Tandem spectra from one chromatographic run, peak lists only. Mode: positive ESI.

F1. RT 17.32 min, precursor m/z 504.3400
strong (>30%): 103.0388
medium (5-30%): 104.0421 105.0429 121.0645 165.0905 166.0938 209.1164 233.1898 277.2153 278.2186 279.2227 374.1876 375.1907 445.2333

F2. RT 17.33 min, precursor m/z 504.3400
strong (>30%): 373.3496 374.3643 375.3481 486.4397
medium (5-30%): 209.2213 210.2513 235.2626 487.5152
weak (<5%): 103.1033 236.2633 279.3301

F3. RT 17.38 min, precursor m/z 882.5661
strong (>30%): 581.6000 782.7413
medium (5-30%): 298.3360 385.4240 467.5035 499.4958 582.3542 668.6722 750.7639 865.8173
weak (<5%): 216.1577 585.7003 742.7050 864.7638

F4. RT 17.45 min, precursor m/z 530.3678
strong (>30%): 373.2995 404.3319 485.5420 512.5358
medium (5-30%): 209.1128 235.2068 292.3024 335.3658 336.3117 359.3267 403.3836 405.4401 486.5119 513.5054

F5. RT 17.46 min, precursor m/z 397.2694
strong (>30%): 275.2594 341.3308 379.4223
medium (5-30%): 149.1855 219.2372 271.2490 309.3719 323.3608 337.3424 339.3753 353.4287 361.4206 378.4639 380.4426

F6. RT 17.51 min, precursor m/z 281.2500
strong (>30%): 109.1455 123.1107 165.1513 207.1940 225.2823 264.2015
medium (5-30%): 111.0551 139.1495 151.1301 155.1746 183.2237 206.2538 211.2448 246.2653

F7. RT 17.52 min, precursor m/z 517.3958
strong (>30%): 431.3353 517.3958
medium (5-30%): 363.2731 388.2806 461.3333 487.3977
weak (<5%): 364.2809 444.3432

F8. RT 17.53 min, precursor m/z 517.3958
strong (>30%): 431.5043 487.5901
medium (5-30%): 362.4461 432.1544 461.5232 499.5634
weak (<5%): 488.2144

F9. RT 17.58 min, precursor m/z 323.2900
strong (>30%): 305.3728
medium (5-30%): 109.1315 123.1669 151.1246 221.2759 267.2764 277.3267 287.3339
weak (<5%): 149.1895 181.2114 223.2570 239.2171 263.2730 304.2922

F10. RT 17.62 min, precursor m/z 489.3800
strong (>30%): 489.3769
medium (5-30%): 105.0696 377.2523
weak (<5%): 119.0487 140.1064 335.2543 362.2287 474.3539

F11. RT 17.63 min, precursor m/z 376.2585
strong (>30%): 293.3417 302.3019 357.4400 359.4358
medium (5-30%): 182.1916 209.1111 233.2648 240.9488 247.2110 264.3249 275.2546 317.3910 331.3795 340.4029

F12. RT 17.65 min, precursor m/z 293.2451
strong (>30%): 275.3325
medium (5-30%): 109.0885 137.1508 167.1479 181.2248 209.1738 221.2658 223.2351 235.2797 236.2057 237.2907 250.2946 257.3026 265.2928

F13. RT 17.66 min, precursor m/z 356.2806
strong (>30%): 268.2975
medium (5-30%): 313.3688 338.3979 339.3728
weak (<5%): 269.0941 281.3264 282.3041 283.2951

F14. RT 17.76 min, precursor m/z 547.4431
strong (>30%): 349.2578 461.3824 547.4430
medium (5-30%): 393.3203 435.3185
weak (<5%): 444.3796 474.3905

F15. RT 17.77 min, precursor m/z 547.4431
strong (>30%): 435.4656 461.5232
medium (5-30%): 349.3669 529.5899 530.5486
weak (<5%): 282.3019 462.4403 517.6154

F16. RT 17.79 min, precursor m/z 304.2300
strong (>30%): 286.2158 304.2260
weak (<5%): 191.1432 246.1845

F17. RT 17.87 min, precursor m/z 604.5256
strong (>30%): 140.1429 492.4002 604.5261
medium (5-30%): 353.2646 380.2756 465.3887
weak (<5%): 117.0542

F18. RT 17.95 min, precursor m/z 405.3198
strong (>30%): 251.2567 387.4188
medium (5-30%): 251.8679 279.2218 291.3431 303.2535 331.3570 333.3833 347.3437 386.4456 390.4245
weak (<5%): 332.3627 349.2920 389.3561

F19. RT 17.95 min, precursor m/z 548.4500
strong (>30%): 548.4508
medium (5-30%): 281.1951 393.3200 394.3260 436.3260 437.3299
weak (<5%): 138.1272 184.0726 282.2008 395.3308 476.4060

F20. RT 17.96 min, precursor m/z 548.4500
strong (>30%): 436.4995 437.4425
medium (5-30%): 281.2963 393.4642 394.4693 462.5500
weak (<5%): 282.2521

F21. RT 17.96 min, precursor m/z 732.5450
strong (>30%): 133.0856 184.0729
medium (5-30%): 97.1010 117.0908 131.0699 177.1116
weak (<5%): 99.1166 111.1168 175.0962 221.1380 257.2469

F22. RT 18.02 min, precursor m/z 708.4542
strong (>30%): 595.6603 596.5836 690.7229 691.6819
medium (5-30%): 579.5918 587.6025 645.5923 648.6459 650.7129 663.7401 673.5339 676.6654 689.8059 697.4282

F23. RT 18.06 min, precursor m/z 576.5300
strong (>30%): 576.5325
medium (5-30%): 140.1431 437.3952 464.4063
weak (<5%): 325.2708 352.2809

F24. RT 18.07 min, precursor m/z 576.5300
strong (>30%): 464.5558
medium (5-30%): 352.3848 463.6565
weak (<5%): 325.3912 558.5703

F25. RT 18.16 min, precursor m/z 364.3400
strong (>30%): 346.4216 347.4233
medium (5-30%): 234.2304 348.0876
weak (<5%): 198.2410 248.2342 319.3246 322.3163

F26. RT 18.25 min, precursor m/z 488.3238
strong (>30%): 376.3993 432.3581 442.4568 443.4596 470.5291 471.4946
medium (5-30%): 316.3678 387.4169 408.4909 425.4735 430.4276 431.4321 445.4494 453.5050

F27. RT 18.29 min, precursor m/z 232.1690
strong (>30%): 135.0597 147.1459 149.1868 189.1559 190.2055
medium (5-30%): 169.9988 172.1080 173.1722 176.9314 190.8681

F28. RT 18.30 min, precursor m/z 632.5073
strong (>30%): 519.6619 520.6008
medium (5-30%): 433.4758 545.6680 546.6693 559.6829
weak (<5%): 434.5312 558.6646 560.7140 614.5400 617.7364

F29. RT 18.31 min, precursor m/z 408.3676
strong (>30%): 390.4537 391.4707
medium (5-30%): 219.1859 389.4780
weak (<5%): 169.1303 349.4205 363.4195

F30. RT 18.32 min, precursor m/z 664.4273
strong (>30%): 184.0727 495.2636 496.2676 551.4444 552.3240 608.3913
medium (5-30%): 115.0741 140.1427 438.3020 439.3033 550.4280 579.3602 580.3624 617.4982

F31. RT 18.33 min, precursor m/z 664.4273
strong (>30%): 551.5728 552.5175 608.5494
medium (5-30%): 535.6077 550.6527 607.5848 645.6838 646.6478 647.6199
weak (<5%): 508.5556 580.5397 606.5582 616.7316 635.7054

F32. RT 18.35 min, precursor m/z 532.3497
strong (>30%): 514.6627 515.6600
medium (5-30%): 411.3514 420.4341 456.4690 471.4498 472.5435 473.5451 475.7397 476.5393 486.7858 496.4071 497.4141 500.5205

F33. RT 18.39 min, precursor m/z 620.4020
strong (>30%): 507.5570 508.5261 546.6609 602.6247 603.5309
medium (5-30%): 184.0157 490.5698 522.6683 560.4507 562.6489 574.7114 575.5901 585.5426 588.6078

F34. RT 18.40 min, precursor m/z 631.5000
strong (>30%): 519.5655 545.6059
medium (5-30%): 433.5055 477.5687 493.5815 518.6181 520.2260 546.3899 558.6697 616.6831
weak (<5%): 559.6384 575.6363 601.7427 613.7518

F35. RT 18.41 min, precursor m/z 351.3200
strong (>30%): 127.1561 135.1732 155.1847 177.2242 179.2262 193.1921 277.2667 295.3546
medium (5-30%): 111.1428 121.1481 193.9805 249.2809 306.3678

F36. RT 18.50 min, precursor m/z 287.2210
strong (>30%): 135.1502 149.1906 165.1194 177.2182 189.1606 229.2759
medium (5-30%): 145.1330 147.1892 151.1448 165.8183 199.1355 223.1658 270.3171

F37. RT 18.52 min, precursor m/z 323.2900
strong (>30%): 305.3400
medium (5-30%): 123.1321 149.1121 177.1625 181.2144 191.2465 201.1916 239.2678 249.3072 265.2675 267.1691
weak (<5%): 135.1351 179.1114 263.3204

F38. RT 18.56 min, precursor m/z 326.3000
strong (>30%): 183.2279
medium (5-30%): 109.0865 139.1766 182.2362 252.7373 268.2967 269.1875 270.3010 285.2974 310.6611

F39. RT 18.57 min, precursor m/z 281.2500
strong (>30%): 245.2764 263.2996
medium (5-30%): 123.1269 179.2173 205.2347 207.2181 224.2731 225.2325 239.2414 264.3334
weak (<5%): 155.1482 165.2120 180.1782 193.2484

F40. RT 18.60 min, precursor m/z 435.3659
strong (>30%): 323.2419 435.3673
medium (5-30%): 169.1192 281.2441 323.1040
weak (<5%): 138.1273 140.1066 267.0409 363.3218 379.1659

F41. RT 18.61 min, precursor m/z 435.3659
strong (>30%): 323.3369 379.2758
medium (5-30%): 323.9577 417.4466

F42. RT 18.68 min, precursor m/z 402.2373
strong (>30%): 318.2678 383.4001 384.4032
medium (5-30%): 317.2783 343.4204 344.3163 346.4143 357.4049 358.3070 367.4336 385.4193
weak (<5%): 245.2690 319.3376 328.3894

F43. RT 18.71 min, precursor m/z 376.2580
strong (>30%): 292.2491 293.2389 358.3932
medium (5-30%): 291.3031 302.2497 318.3108 320.2870 331.3687 348.4212 357.4078 359.3966
weak (<5%): 191.0862 274.2737 344.3889

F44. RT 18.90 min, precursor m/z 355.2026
strong (>30%): 287.2030 299.2498 337.3641
medium (5-30%): 103.1105 267.2207 319.3418
weak (<5%): 175.0694 176.0927 233.1862 287.9529 295.3050 309.3168 313.3904 338.3581

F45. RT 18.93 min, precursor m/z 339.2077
strong (>30%): 321.3860
medium (5-30%): 149.1942 283.2711

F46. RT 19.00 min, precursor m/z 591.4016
strong (>30%): 533.5397
medium (5-30%): 479.5015 573.6588 574.7241

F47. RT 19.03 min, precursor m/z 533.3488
strong (>30%): 421.5169 422.5066 475.4274 515.5944 516.5736 517.4271
medium (5-30%): 255.2906 436.7104 437.4740 476.4431 478.4920 489.3912 499.5744 502.5671

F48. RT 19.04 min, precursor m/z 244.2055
strong (>30%): 227.2726
medium (5-30%): 174.1796 216.2701 217.0460 227.8983
weak (<5%): 124.0498 140.1385 181.1016

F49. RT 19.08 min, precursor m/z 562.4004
strong (>30%): 543.6005 544.5664 553.2898
medium (5-30%): 281.3317 450.4959 475.5027 495.7798 504.5771 505.5171 516.5222 517.6127 530.5153 545.5256 554.0639

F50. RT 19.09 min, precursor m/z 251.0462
strong (>30%): 137.0633 138.0382 151.1414 174.9530 178.2213 189.0833 195.2391 221.7535 223.2319
medium (5-30%): 129.1508 235.0381

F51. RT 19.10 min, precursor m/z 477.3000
strong (>30%): 420.3864 421.3638
medium (5-30%): 364.3256 365.3060 393.4304 419.4325 459.4816
weak (<5%): 458.4661

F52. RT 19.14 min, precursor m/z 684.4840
strong (>30%): 341.0168 355.0686 359.0276 429.0877
medium (5-30%): 140.1428 149.0445 167.0545 221.0838 225.0414 239.0932 281.0506 285.0080 299.0620 400.9827

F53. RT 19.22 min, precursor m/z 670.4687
strong (>30%): 195.1334 196.1825 557.6860 652.6960 653.5406
medium (5-30%): 196.8284 558.6390 596.7151 611.5714 612.6255 614.5855 622.6103 625.6082 651.9099

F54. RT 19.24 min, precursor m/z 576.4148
strong (>30%): 463.5223 464.4799 548.6171 558.5651
medium (5-30%): 391.4499 421.4914 436.5217 476.5147 477.4554 502.5587 513.5490 518.5889 557.6181 559.5222

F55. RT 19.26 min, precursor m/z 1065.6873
strong (>30%): 281.3322 1049.0685
medium (5-30%): 282.3256 503.6139 833.6525 925.9564 926.9777 933.7297 934.6877 948.1819 1005.9093 1026.7267 1035.9750 1048.0369

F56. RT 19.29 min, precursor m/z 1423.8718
strong (>30%): 948.7791 1405.8000
medium (5-30%): 486.5600 818.8083 887.7167 932.1239 1024.9684 1076.1890 1083.8171 1323.2445 1335.0717 1339.1393 1380.4900 1406.9691

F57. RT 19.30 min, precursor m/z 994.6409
strong (>30%): 519.4175 520.4187
medium (5-30%): 521.5781 976.8040
weak (<5%): 271.2629 686.6519 882.8113 931.8788 959.8643 962.8364

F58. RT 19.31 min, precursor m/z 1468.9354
strong (>30%): 993.8306 994.8867
medium (5-30%): 860.6216 972.7117 1011.9430 1012.9091 1015.7906 1412.0776 1413.1420 1450.3486
weak (<5%): 519.3554 996.1365 1026.6185 1128.8873

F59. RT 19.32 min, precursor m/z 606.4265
strong (>30%): 493.5241 494.5364 588.6284 589.5989
medium (5-30%): 132.1625 184.1237 409.4009 478.5744 546.5775 548.6623 570.7123 574.6147 587.9367 597.8185

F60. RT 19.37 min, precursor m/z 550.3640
strong (>30%): 438.4871 475.5292 505.5618 532.5873 533.5695
medium (5-30%): 437.4893 476.5544 477.4964 487.5952 492.7440 493.8583 494.6974 514.7833 531.7903

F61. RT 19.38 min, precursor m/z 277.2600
strong (>30%): 259.2648
medium (5-30%): 109.1477 123.1569 135.0794 149.1965 151.1764 165.2076 207.2626 220.2751 221.2206 233.2333 249.3115 260.2476
weak (<5%): 121.1275

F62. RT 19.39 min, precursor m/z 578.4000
strong (>30%): 465.5443 466.5168 566.8629 570.1402
medium (5-30%): 423.5098 515.4200 522.5167 533.6104 537.5002 559.7416 560.6254 561.5463 569.4692
weak (<5%): 549.7227

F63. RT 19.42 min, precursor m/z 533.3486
strong (>30%): 263.3241 367.2885 475.8537 477.4956 525.0293
medium (5-30%): 183.1661 189.1849 211.2557 322.6821 430.9972 436.9397 447.6979 485.7002 487.5657

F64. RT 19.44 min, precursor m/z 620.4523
strong (>30%): 508.5541 565.3423 602.6697 603.5900
medium (5-30%): 146.1307 522.7448 535.5980 560.5839 562.6271 575.3967 585.5510 588.6328 601.9747 609.2527

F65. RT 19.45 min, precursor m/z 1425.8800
strong (>30%): 519.5592 929.6315 950.1912 951.7439 1027.0173 1130.9681 1408.0569
medium (5-30%): 561.7714 1027.8994 1082.0992 1083.7881 1115.2977 1270.2920 1365.3862

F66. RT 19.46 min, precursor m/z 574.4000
strong (>30%): 475.4219
medium (5-30%): 184.1444 435.5197 462.5327 513.4444 514.4958 517.3953 518.4476 556.5959 557.5709
weak (<5%): 419.4191 461.5276 555.5915

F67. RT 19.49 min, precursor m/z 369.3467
strong (>30%): 309.3664 351.4152
medium (5-30%): 149.1922 228.2837 229.2878 247.2762 287.2921 295.3438 313.2964 327.3972 333.4094 352.4254
weak (<5%): 213.2353 310.2022

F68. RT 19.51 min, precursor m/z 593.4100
strong (>30%): 535.5343 575.6321
medium (5-30%): 481.5414 533.5600 534.5684 537.4228 576.5499 581.9877
weak (<5%): 475.5448 547.6609 548.5550 549.6506 557.6982 574.7214

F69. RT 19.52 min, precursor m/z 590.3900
strong (>30%): 477.5552 478.5405 572.6020 573.5865
medium (5-30%): 358.4361 488.5188 506.6045 532.6021 534.5016 571.6648
weak (<5%): 530.5316 531.5605 545.6117 555.5165

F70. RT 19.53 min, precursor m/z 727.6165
strong (>30%): 588.6769 615.6636
medium (5-30%): 476.5258 709.6669 710.6804
weak (<5%): 253.2725 573.6975 589.6850 614.7678

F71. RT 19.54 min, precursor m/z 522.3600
strong (>30%): 184.1325 476.4828 477.4235 504.5381
medium (5-30%): 420.4144 421.4857 422.4434 503.5797
weak (<5%): 410.4784 478.3773 505.4913

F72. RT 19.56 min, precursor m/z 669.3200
strong (>30%): 195.0909
medium (5-30%): 556.5852 557.5930 595.6623 596.6895 597.7164 609.6140 611.6618 613.5208 621.4902 650.8571 651.7621 653.7288 654.7772

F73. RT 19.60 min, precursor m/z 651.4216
strong (>30%): 493.1470 535.1932 591.2557
medium (5-30%): 184.0725 358.2474 359.2512 363.1703 419.2339 437.0844 479.1309 549.2094 595.2519
weak (<5%): 116.9678 303.1886

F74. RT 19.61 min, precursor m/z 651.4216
strong (>30%): 535.3777 591.3982 593.6140 595.3989 633.5822
medium (5-30%): 358.3474 359.4103 493.3083 538.6061 539.5733 549.3312 592.4241 609.4764 634.5828

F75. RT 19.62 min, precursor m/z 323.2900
strong (>30%): 123.1420 137.0637 149.1639 201.2147
medium (5-30%): 139.1820 141.1186 153.0167 155.1540 167.0923 177.1957 195.2517 281.3468

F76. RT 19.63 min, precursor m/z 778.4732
strong (>30%): 156.9992 271.0833 729.6320 760.7704
medium (5-30%): 229.1355 385.0968 457.3991 499.3332 573.5201 665.6643 666.6711 687.6749 729.0059 761.8193

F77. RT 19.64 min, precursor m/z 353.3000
strong (>30%): 231.2572
medium (5-30%): 127.9946 140.1243 149.1196 151.1816 177.1825 197.2426 207.2195 232.0333 297.3549
weak (<5%): 128.9077 137.0534 179.2297 253.2426

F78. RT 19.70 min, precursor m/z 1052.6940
strong (>30%): 255.3145 751.9471 847.6549 939.9423 1007.9274 1034.9893 1036.0521
medium (5-30%): 577.6898 913.1952 952.9862 961.8538 993.8525 1004.9830 1009.8597

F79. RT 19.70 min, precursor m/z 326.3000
strong (>30%): 298.3095 326.3040
medium (5-30%): 284.2939

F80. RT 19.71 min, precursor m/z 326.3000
strong (>30%): 183.2169 270.3087 290.3320 299.1598
medium (5-30%): 166.8966 179.1984 196.2243 207.2208 269.3006 281.3135 283.2014

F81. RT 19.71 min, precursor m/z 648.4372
strong (>30%): 184.0728
medium (5-30%): 536.3904
weak (<5%): 492.3976 535.3984

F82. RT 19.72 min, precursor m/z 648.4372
strong (>30%): 184.1132 535.5739 536.5608 630.7378
medium (5-30%): 174.1998 380.3847 489.5280 491.5418 492.5492 493.5680 534.5963 561.7122 588.4695 631.6036

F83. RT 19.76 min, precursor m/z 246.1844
strong (>30%): 161.0274 163.1058 190.1251 228.1010
medium (5-30%): 119.0644 126.0191 134.0922 152.1778 162.0360 174.2116 177.2307 182.9573 191.0973

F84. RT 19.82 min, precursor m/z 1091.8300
strong (>30%): 615.7304 616.7969 617.7295
medium (5-30%): 949.9449 993.9128 1074.2606
weak (<5%): 922.7090 934.0869 954.3955 977.7783 1018.6725 1034.9406 1047.2979 1073.2756

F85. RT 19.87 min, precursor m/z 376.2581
strong (>30%): 149.1422 249.2377 303.2828 320.3863 331.3854 359.3724
medium (5-30%): 109.1499 123.0653 125.1477 150.1767 191.1167 211.1945 236.2950 277.7353

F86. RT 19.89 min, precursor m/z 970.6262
strong (>30%): 838.8595 858.1931 858.9641 899.5513 929.8987 939.9252 953.0619 954.0254
medium (5-30%): 599.6924 644.7022 645.7342 772.9530 845.2854 918.2590

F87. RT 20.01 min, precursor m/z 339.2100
strong (>30%): 321.3605
medium (5-30%): 279.3020 283.2339 303.3149 322.3889
weak (<5%): 217.1356 281.3277

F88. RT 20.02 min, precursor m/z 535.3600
strong (>30%): 475.5219 517.6075
medium (5-30%): 423.4954 474.7481 476.5068 477.5365 478.7702 479.4763 489.6706 490.5366 499.6777 503.6902 518.5817 527.0526

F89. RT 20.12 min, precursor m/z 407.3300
strong (>30%): 133.1335 239.2103 301.3717 335.3286 389.4231
medium (5-30%): 89.0972 177.1518 221.1698 239.8441 285.2496 319.3916 347.4038 349.4166 388.4786

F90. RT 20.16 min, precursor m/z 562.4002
strong (>30%): 450.5479 544.6606
medium (5-30%): 499.5847 502.5310 504.6015 505.7626 515.7537 516.6703 517.6078 527.6997 530.6349 543.7094 545.5278 554.0911

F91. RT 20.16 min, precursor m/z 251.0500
strong (>30%): 233.2872
medium (5-30%): 111.1115 123.1667 125.0811 151.1173 154.1352 163.1927 165.2134 167.1588 180.0665 191.2038
weak (<5%): 135.1763 139.1391 215.2265

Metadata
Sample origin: Homo sapiens
MS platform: LTQ Orbitrap Velos
Study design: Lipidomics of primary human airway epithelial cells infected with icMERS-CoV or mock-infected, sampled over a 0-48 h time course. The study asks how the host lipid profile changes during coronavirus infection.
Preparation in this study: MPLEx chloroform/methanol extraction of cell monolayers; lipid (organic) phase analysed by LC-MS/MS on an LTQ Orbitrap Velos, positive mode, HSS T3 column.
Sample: material: primary human airway epithelial cells; treatment: icMERS-CoV infection; time: 24 h; method: lipidomics LC-MS/MS positive mode, HSS T3 column, LTQ Orbitrap Velos
Project: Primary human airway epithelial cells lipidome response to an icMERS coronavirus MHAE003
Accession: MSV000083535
